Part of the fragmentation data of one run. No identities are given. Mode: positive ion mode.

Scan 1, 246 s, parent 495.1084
MZ	relative abundance
133.0640	87
141.0564	48
151.0410	488
153.0529	102
160.9918	144
163.0249	65
170.0570	53
178.9987	114
181.0473	50
185.0822	91
192.1416	49
197.0094	200
204.0674	48
215.0220	999
231.1123	80
233.0368	69
233.0761	71
237.0862	81
241.0415	104
249.0402	177
259.1635	49
267.0519	538
267.1598	54
268.0521	117
271.0832	58
272.0787	70
285.0212	181
285.0651	652
286.0691	152
287.1157	61
289.0372	51
294.0974	54
303.0290	203
304.0283	57
321.0387	55
388.1007	50

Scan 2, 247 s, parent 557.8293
MZ	relative abundance
86.1033	83
89.0582	177
133.0873	960
136.0772	160
144.0745	160
146.0945	80
149.0550	83
157.0869	101
164.9205	70
166.0902	75
175.0942	80
177.1119	451
177.1393	69
209.1133	70
210.1115	87
216.1017	86
221.1378	220
222.1367	85
223.1270	87
233.0798	335
265.1543	75
283.1701	126
336.0268	68
337.1026	125
347.0118	258
348.0080	116
349.1671	145
350.2104	79
351.1773	68
365.0194	999
366.0331	80
367.0136	74
503.3187	84
549.3337	101

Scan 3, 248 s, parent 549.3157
MZ	relative abundance
133.0856	15
233.0782	116
337.1030	999
338.1070	256
339.1090	41

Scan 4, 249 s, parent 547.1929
MZ	relative abundance
233.0776	110
234.0789	15
335.1786	14
337.1036	999
337.1529	12
338.1063	177
339.1039	22

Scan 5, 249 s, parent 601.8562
MZ	relative abundance
87.0425	387
117.0894	233
133.0888	919
161.1129	190
175.0939	243
177.1119	999
188.1028	196
209.1491	194
210.1117	211
221.1367	187
233.0807	273
247.0848	183
254.1362	219
256.1437	190
261.1060	220
283.1775	719
289.1304	222
295.6967	215
327.1996	282
337.0995	506
353.2148	332
360.1788	190
365.1403	594
377.6655	205
391.1459	200
393.1973	269
398.1526	187
407.0578	898
408.0648	293
409.0555	224
418.0635	222
433.9950	235
435.1475	189
441.2719	267
487.0442	224
566.3538	190

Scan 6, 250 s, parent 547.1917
MZ	relative abundance
233.0786	142
234.0790	11
335.1794	14
337.1035	999
337.1830	13
338.1077	237
339.1093	34

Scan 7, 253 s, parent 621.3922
MZ	relative abundance
89.0633	42
101.0644	35
103.0303	36
103.0551	37
123.0430	40
123.0767	42
131.0683	66
133.0848	100
149.0589	67
175.0961	46
177.1144	69
199.1237	39
266.1652	38
277.1028	999
277.1418	89
278.1145	56
287.0810	40
305.1263	78
307.1484	95
307.1989	41
309.1553	40
310.1326	38
323.1430	37
327.1984	51
337.1035	186
338.1054	63
363.6814	39
365.1358	156
428.9933	37
449.9783	42
475.1654	44
489.9833	43
511.2183	47
522.3600	35
600.2792	37
618.1508	52

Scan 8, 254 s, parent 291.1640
MZ	relative abundance
95.0706	39
107.0852	17
123.0085	15
133.0631	16
147.0025	15
151.0744	14
157.0711	51
159.0813	14
167.0598	20
173.0479	18
175.0814	219
176.0824	31
177.0777	27
189.0433	15
191.0544	43
193.0170	16
193.0401	14
193.0912	999
194.0953	164
195.0889	119
196.1008	19
198.1002	13
207.0519	16
209.0699	190
209.1307	14
215.0265	24
217.1012	14
227.0794	16
231.1075	90
231.1392	14
232.1662	15
237.1340	14
255.1461	24
273.1555	90
274.1499	16
291.1660	21

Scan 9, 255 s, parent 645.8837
MZ	relative abundance
87.0445	227
89.0606	710
133.0873	860
144.0748	349
149.0598	999
150.0565	276
166.0853	360
177.1153	954
210.1107	392
211.1138	232
217.1225	223
221.1360	367
232.1309	645
233.1405	309
265.1639	748
274.1632	319
305.1317	373
307.1581	240
315.1277	270
319.8502	214
331.1178	311
333.1619	339
335.1800	223
337.1041	967
348.7113	212
365.1366	718
391.6676	234
395.7353	212
495.5377	262
505.8169	270
538.1745	210
539.9642	216
626.3786	219
643.2306	686
643.3693	309
644.2507	322

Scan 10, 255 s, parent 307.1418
MZ	relative abundance
84.9588	15
110.9733	13
121.1055	10
136.9335	11
155.0375	91
156.0410	15
167.0235	10
173.0485	165
173.1380	12
174.0497	25
191.0579	243
192.0652	17
209.0692	999
210.0719	63
211.0708	14
227.0799	87
228.0849	11
264.9184	11
305.1359	17

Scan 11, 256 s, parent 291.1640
MZ	relative abundance
95.0723	47
105.0306	27
111.0804	18
131.9747	17
136.9258	20
139.0608	43
149.1199	20
155.0343	22
157.0694	34
157.9812	17
158.9418	18
159.0691	51
167.0379	33
168.9907	17
172.9437	19
173.0454	38
175.0816	202
176.0779	29
177.0747	33
191.0561	41
193.0915	999
194.0928	188
195.0880	155
207.0464	18
208.1048	23
208.9659	22
209.0678	130
227.0840	35
231.1052	69
237.1364	49
238.1301	20
255.1433	76
256.1495	26
273.1513	109
274.1656	21
291.1647	22

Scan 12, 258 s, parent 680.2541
MZ	relative abundance
89.0601	11
120.0965	13
131.0837	14
133.0815	18
167.1069	11
177.1187	14
181.0512	11
183.1099	11
231.1240	12
261.1009	13
265.1579	10
309.1313	12
323.1422	11
336.1930	12
337.1028	414
338.1076	96
339.1071	18
349.2058	11
365.1353	999
365.2040	12
366.1363	182
366.2747	10
367.1391	34
368.1524	12
369.1851	13
478.6624	10
528.9137	11
563.5120	11
656.0903	11

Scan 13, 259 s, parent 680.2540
MZ	relative abundance
105.0347	13
211.1412	10
337.1027	433
337.1960	12
338.1071	99
339.1112	14
365.1335	999
365.1933	25
366.1381	161
367.1390	25
367.1709	13
677.3737	11

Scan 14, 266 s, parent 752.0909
MZ	relative abundance
107.0546	82
125.0328	98
151.0731	94
153.0884	77
169.0837	68
177.0936	82
183.1024	74
197.1296	92
204.1350	81
209.1572	79
211.1159	91
213.1249	85
219.1377	73
251.1386	79
273.1570	70
286.1613	80
299.1862	82
337.1035	999
338.1086	141
384.1875	82
408.1944	72
409.0738	74
411.1599	73
427.2583	67
431.2569	83
435.2240	78
449.2444	81
453.2669	111
481.7875	93
514.2809	83
573.3179	75
595.3591	70
604.9454	76
614.8529	78
633.2246	119
634.2241	118

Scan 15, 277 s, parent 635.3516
MZ	relative abundance
97.0300	76
123.0436	76
131.0715	76
136.0730	160
167.0630	86
167.1452	87
184.0814	82
203.0670	84
231.1732	118
251.7996	99
263.1307	92
275.1564	87
292.1243	93
293.1368	172
293.1760	128
303.1956	79
307.1768	80
319.1858	102
321.1605	147
321.2079	121
323.1727	112
337.1046	999
338.1045	300
365.1354	111
366.1409	86
405.2602	82
406.1895	101
413.2238	80
427.2651	76
443.2523	84
459.2190	77
469.8434	76
521.5962	84
575.0284	125
591.2995	111
620.4305	79

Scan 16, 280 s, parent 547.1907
MZ	relative abundance
173.0914	16
179.1270	16
192.8755	15
193.0469	12
228.0990	20
233.0756	177
234.0873	18
241.1510	14
247.0791	14
247.1645	16
251.1279	27
275.1575	16
285.1365	16
294.1563	15
300.0965	19
305.1844	18
305.3047	14
317.1390	16
317.2133	13
322.1829	15
322.9809	14
334.2046	14
337.1042	999
338.0639	26
338.1054	285
339.1146	19
344.0221	15
347.1840	15
363.1973	16
375.1139	13
389.2427	13
457.7396	20
465.3215	13
489.2507	16
519.0231	19
545.2497	15

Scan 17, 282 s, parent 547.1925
MZ	relative abundance
110.1038	15
123.0819	15
159.0416	13
160.1253	15
233.0769	191
234.0858	20
245.1442	18
257.1095	14
261.1094	40
275.0339	15
283.1401	17
296.7625	19
305.1704	16
317.1561	14
321.0283	13
325.0924	14
328.9208	14
333.0827	17
334.1642	17
335.1581	25
337.1030	999
338.1063	223
338.2097	14
339.1098	26
340.0244	14
341.1722	17
344.1165	14
365.0279	14
390.2620	14
396.9549	14
399.6736	16
400.1904	15
402.0938	15
403.1736	17
412.2118	17
477.1449	16

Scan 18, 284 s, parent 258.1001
MZ	relative abundance
77.0408	27
91.0501	33
104.9977	19
105.0338	999
106.0387	92
111.0828	22
117.0668	25
121.0995	20
123.0343	21
135.0589	23
137.0521	33
152.0583	23
153.0241	21
160.9921	35
163.0750	277
164.0812	52
164.1074	19
175.1467	18
179.0050	38
187.0363	24
193.0808	24
195.0818	20
197.0126	108
198.0104	41
201.0097	22
201.0732	19
215.0217	324
216.0262	18
217.0963	29
219.1134	29
221.0515	23
228.8933	18
233.0344	26
243.1222	23
255.0424	19
256.2647	22

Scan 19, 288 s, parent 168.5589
MZ	relative abundance
75.0269	52
77.0414	77
99.0297	51
105.0339	999
106.0390	75
107.0460	35
112.9954	82
115.0238	62
116.0093	43
119.0329	36
130.9993	89
132.0111	61
133.0168	49
133.0343	53
134.0370	44
135.0171	53
137.9059	34
138.0407	95
149.0132	53
151.0320	138
167.0235	104

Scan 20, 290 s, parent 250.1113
MZ	relative abundance
98.0123	37
99.0272	37
101.0257	53
105.0335	995
106.0487	51
115.0235	94
117.0359	112
119.0348	87
135.0486	134
136.0499	78
137.0459	64
140.0083	37
144.0403	42
145.0125	35
147.0942	36
163.0241	81
163.0762	232
164.0741	52
168.0962	31
173.0674	72
175.0817	142
181.0357	230
190.1447	35
199.0440	999
200.0476	125
201.0417	176
203.0568	65
221.0645	289
222.0676	166
223.0673	95
231.1228	36
235.0457	71
239.0750	714
240.0759	122
241.0713	113
242.0507	32

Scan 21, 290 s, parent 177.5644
MZ	relative abundance
77.0386	121
91.0551	63
95.0472	58
105.0324	999
105.0664	38
112.9934	159
115.0086	43
116.9784	63
127.0259	45
131.0015	40
131.9702	69
132.9982	50
133.0167	160
134.0124	56
134.9942	63
149.0168	113
151.0273	341
152.0185	63
156.9795	60
167.0211	39
169.0345	64
175.9771	56

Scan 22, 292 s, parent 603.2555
MZ	relative abundance
261.1080	194
262.1134	28
293.1362	11
337.1026	17
365.1344	999
365.2139	12
366.1385	234
367.1439	44

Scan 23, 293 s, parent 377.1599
MZ	relative abundance
105.0336	204
136.0649	28
145.0724	38
148.0469	38
149.0579	25
151.1145	22
160.9910	153
166.0528	33
173.0468	28
177.0656	27
178.9999	78
191.0596	76
197.0123	189
197.0816	338
206.0925	70
207.0532	22
209.0659	109
215.0215	563
216.0224	52
218.0655	24
233.0310	23
237.0436	36
239.0743	23
255.0526	60
258.0996	999
259.1021	98
269.0711	24
277.0742	235
279.1035	25
289.1308	52
295.0844	541
296.0886	65
313.0957	386
314.0977	37
319.0434	42
375.1760	33

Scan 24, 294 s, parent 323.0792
MZ	relative abundance
99.0410	41
105.0345	116
116.0256	38
131.0460	35
145.1029	32
149.0568	30
160.9748	39
161.0094	50
161.9957	70
165.9905	44
175.0063	31
178.9990	157
180.9937	37
183.9999	66
187.0243	42
187.1112	39
190.1228	53
193.0265	37
193.0891	40
197.0096	344
202.0202	38
202.1047	42
207.1405	51
215.0214	999
215.1471	35
216.0234	81
217.0276	100
219.0563	40
221.0651	35
223.9882	35
229.0470	37
233.0314	69
251.0657	33
253.0736	40
261.1162	45
313.1006	44

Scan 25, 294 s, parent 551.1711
MZ	relative abundance
107.0367	35
160.9905	68
179.0010	155
197.0102	186
209.0669	38
215.0204	664
216.0224	66
217.0291	36
219.0407	40
221.1261	38
233.0321	101
255.0553	53
261.1096	138
262.1103	43
277.0759	223
295.0836	795
296.0903	79
297.0860	54
310.0794	39
311.0587	35
311.1145	37
311.1763	37
313.0511	333
313.0959	999
314.0960	246
315.0461	68
315.1559	47
317.1689	52
331.0616	543
332.0658	98
333.0592	242
337.1006	39
341.0927	39
399.1138	78
417.1307	65
515.1891	119

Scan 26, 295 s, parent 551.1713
MZ	relative abundance
160.9902	288
179.0036	217
180.0087	63
195.0897	57
197.0139	532
209.0716	74
215.0232	999
216.0269	162
219.0364	75
237.0417	123
239.0737	73
239.1308	81
255.0493	109
261.1065	310
275.1255	90
277.0746	263
295.0833	799
296.0935	127
309.0995	65
313.0552	295
313.0938	968
314.0994	109
323.0699	80
326.0528	65
331.0596	892
332.0629	155
333.0573	286
333.1146	58
334.0671	68
341.0890	67
357.0823	66
399.1093	95
417.1241	148
515.2036	85
516.2009	58
549.3525	79

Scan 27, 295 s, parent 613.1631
MZ	relative abundance
155.0356	40
163.0743	44
197.0063	70
203.0717	33
235.1702	38
253.0056	70
259.0855	41
261.1027	94
262.1136	51
271.0128	106
277.0807	65
289.0293	59
294.9776	53
295.0800	69
303.0414	43
305.1027	40
307.1889	52
313.0956	127
329.0817	47
336.1964	34
356.9728	38
375.0430	499
375.2044	85
376.1732	53
377.0478	45
377.1490	56
377.1901	66
378.2022	66
390.9995	40
393.0515	999
393.2140	41
394.0590	187
395.0466	78
404.1211	43
486.0973	33
541.2462	34

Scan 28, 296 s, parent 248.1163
MZ	relative abundance
105.0349	353
106.0372	293
112.9926	141
115.0218	101
128.9828	82
129.0210	93
131.0007	176
135.0838	139
149.0122	311
149.0822	100
160.9890	157
167.0246	208
175.0290	80
175.0843	130
181.0310	96
185.1013	200
189.0455	117
191.0651	106
192.0604	96
197.0135	428
199.0464	422
201.0491	112
201.0934	221
203.1143	999
204.0533	100
204.1205	141
205.1151	150
207.0567	129
209.0703	202
215.0240	704
216.0247	156
221.0682	124
223.0862	131
229.0851	104
237.0992	357
239.0738	217

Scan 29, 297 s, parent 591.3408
MZ	relative abundance
183.0221	25
231.1057	32
235.1035	25
247.0825	26
247.1324	31
251.1618	23
253.1304	46
261.1090	999
261.1694	36
262.1102	126
271.1374	57
273.1470	37
282.1695	38
317.1965	32
321.1661	23
335.2089	94
336.2071	41
337.1005	70
351.1158	23
351.2103	88
352.1839	32
353.0789	23
353.2264	872
354.2283	194
355.2356	29
356.2216	30
365.1317	62
371.2257	182
372.2337	81
373.2251	51
375.0444	40
376.0426	22
393.0530	96
449.1973	25
477.2440	28
591.3414	29

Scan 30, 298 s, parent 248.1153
MZ	relative abundance
83.1064	36
93.0696	60
105.0340	167
115.0551	52
135.1131	40
148.0647	51
149.0807	40
151.0782	75
161.0107	48
163.9900	47
165.0786	70
166.1233	45
167.0187	53
167.0910	69
180.1373	51
185.1052	132
189.0380	40
195.0663	37
197.0094	59
199.0800	37
200.0423	116
201.1007	73
203.1118	999
204.1130	144
205.1037	91
207.0475	39
215.0252	133
216.0285	41
219.1072	118
221.1096	48
223.0879	62
229.0917	36
233.1002	38
240.0753	80
241.0905	54
242.1079	39

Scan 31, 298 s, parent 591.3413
MZ	relative abundance
109.0617	46
189.0635	47
195.0993	54
217.1138	45
231.1052	88
232.1200	43
233.0703	68
253.1289	48
255.1244	49
261.1100	820
262.1136	62
263.1107	50
271.1438	95
273.9200	42
279.2628	46
294.0733	43
313.0922	68
334.1666	52
335.2108	148
337.1066	117
351.2195	115
353.2258	999
354.2291	285
357.1118	52
363.2208	51
365.1367	166
369.1912	82
371.2238	247
372.2347	48
376.2125	44
377.1858	57
387.2047	138
388.2076	52
458.7445	45
584.2507	49
591.3382	89

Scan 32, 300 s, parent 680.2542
MZ	relative abundance
93.0912	14
95.0507	29
131.0831	16
138.0677	13
173.1158	19
185.1208	12
193.1238	13
197.1310	14
223.1535	12
245.1473	12
261.1075	17
271.0893	12
283.1658	12
335.1996	13
337.1018	390
338.1048	82
339.1149	34
339.2080	13
353.2225	35
364.6751	11
365.1347	999
366.1364	205
367.1414	49
369.1961	17
387.2040	25
388.2098	12
392.2182	12
397.0223	13
413.4975	11
424.7552	11
437.1779	11
443.1929	27
445.2251	13
482.7660	11
553.1516	15
577.3209	11

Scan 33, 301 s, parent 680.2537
MZ	relative abundance
147.1195	14
209.1333	15
219.1360	11
231.1397	12
243.0990	12
245.1136	10
261.1104	13
337.1022	533
338.1055	102
339.1072	12
353.2300	24
362.2248	18
363.1761	10
365.1354	999
366.1389	226
367.1423	27
367.1973	12
370.2083	14
383.1998	11
387.1947	15
443.1797	13
516.3063	12
549.0469	11
571.1167	10
609.8840	12

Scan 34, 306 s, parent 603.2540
MZ	relative abundance
117.0752	21
127.1106	18
157.0962	19
159.0981	20
177.1216	19
191.0743	25
214.0845	18
227.1705	24
243.0928	52
245.1130	20
251.1670	18
259.0916	146
261.1061	183
262.1079	19
281.1011	19
286.0976	19
289.1423	30
291.1583	30
293.1418	33
297.1677	20
302.2540	27
319.9659	18
323.1264	22
337.1061	41
363.2106	31
365.1344	999
365.1880	36
366.1363	362
367.1081	19
367.1434	53
422.8315	23
425.8624	22
470.0256	21
489.6655	22
520.7493	18
547.3198	20

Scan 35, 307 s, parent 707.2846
MZ	relative abundance
81.0268	47
95.0504	64
113.0270	42
117.0715	47
123.0822	64
133.0839	49
137.0607	53
159.0800	60
175.1184	61
177.1182	44
201.1234	46
211.1095	71
219.1372	60
233.0777	74
237.1358	48
263.1563	43
264.1188	44
297.1722	55
309.0230	43
333.2129	51
337.1000	115
358.1490	51
365.1371	999
366.1373	338
401.2909	55
407.2510	51
409.3031	47
413.2286	44
430.2537	45
443.2448	43
449.2408	43
499.3141	56
534.4711	46
578.0151	43
579.3185	43
705.3782	45

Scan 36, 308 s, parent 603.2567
MZ	relative abundance
98.0778	18
121.0682	20
131.0959	21
137.0491	19
139.0741	23
149.1015	19
195.0253	21
233.1231	19
241.0399	24
243.0951	27
259.0912	266
260.1383	32
261.1074	177
262.1125	29
291.1156	23
337.1027	65
339.1063	23
349.9652	19
351.1835	23
363.1451	20
363.3188	18
365.1361	999
366.1378	301
366.2003	22
367.1419	50
369.4133	22
378.1849	20
381.1710	18
387.1748	19
403.2474	23
406.4199	19
409.0551	27
453.1720	28
455.3506	18
465.5182	19
523.0516	19

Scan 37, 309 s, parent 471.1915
MZ	relative abundance
89.0576	53
95.0486	49
150.0727	56
155.0427	66
158.1492	69
215.0645	48
227.0628	112
233.0806	339
234.0785	63
245.0676	114
249.1989	49
259.0937	238
260.0941	52
261.1067	999
262.1109	154
263.0783	128
263.1610	59
267.0670	56
269.1079	48
279.2176	59
281.0795	53
285.1175	82
301.0927	55
311.0129	60
321.0074	84
335.0635	56
337.0957	49
354.2599	48
359.9654	63
362.1898	71
383.1338	56
386.2836	61
399.0000	57
451.2016	52
469.1818	48
471.1900	75

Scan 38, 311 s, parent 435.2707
MZ	relative abundance
109.1006	43
131.0917	53
133.0559	48
149.0609	67
150.0807	53
151.1370	39
153.0943	45
154.9380	51
189.1164	92
198.8969	37
206.1361	41
217.0726	46
227.1281	76
228.0870	48
228.1316	50
229.0337	43
231.0865	43
233.0766	84
234.0791	39
235.1323	53
245.1339	77
260.9243	43
290.1485	54
290.9538	56
307.1335	39
347.0071	39
352.1076	41
354.2016	38
384.0842	50
395.1731	46
398.6859	41
417.1848	43
417.2674	40
433.2162	41
433.2525	85
435.2679	999

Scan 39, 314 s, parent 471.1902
MZ	relative abundance
125.0986	140
151.1020	84
152.9970	55
181.1242	73
190.9497	68
227.0579	175
228.0614	82
229.0949	57
233.0757	304
237.0924	60
243.1312	68
245.0671	200
259.0898	203
261.1080	999
261.1892	64
262.1098	284
263.0775	362
264.0869	73
297.1457	55
299.0999	61
301.0948	192
306.1481	59
306.9444	69
317.0598	59
324.1732	75
349.1324	58
385.1873	56
389.1006	59
391.1248	62
427.2481	72
429.1601	62
457.2328	57
461.2284	59
469.0368	55
469.1800	172
471.1914	200

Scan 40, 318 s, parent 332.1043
MZ	relative abundance
77.0391	25
83.0482	14
105.0338	876
105.0717	17
106.0372	106
112.9889	23
121.0715	27
132.0873	23
139.0056	27
143.0026	20
145.0774	17
149.0591	999
150.0627	133
150.1288	18
159.0473	19
170.0826	20
171.0785	23
173.0479	17
177.0206	21
179.0051	15
180.9577	18
197.0134	14
199.0448	23
208.0477	18
211.1447	15
215.0170	15
216.9778	15
219.0009	24
235.0877	15
237.1086	20
249.0997	30
275.1533	21
277.1703	15
279.1497	16
297.1786	19
313.2231	15

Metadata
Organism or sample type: Homo sapiens
Acquired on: maXis
Study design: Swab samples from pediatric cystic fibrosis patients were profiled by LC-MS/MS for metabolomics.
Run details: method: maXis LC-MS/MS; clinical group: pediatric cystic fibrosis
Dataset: Pediatric CF samples
Keywords: Cystic fibrosis, pediatric
MassIVE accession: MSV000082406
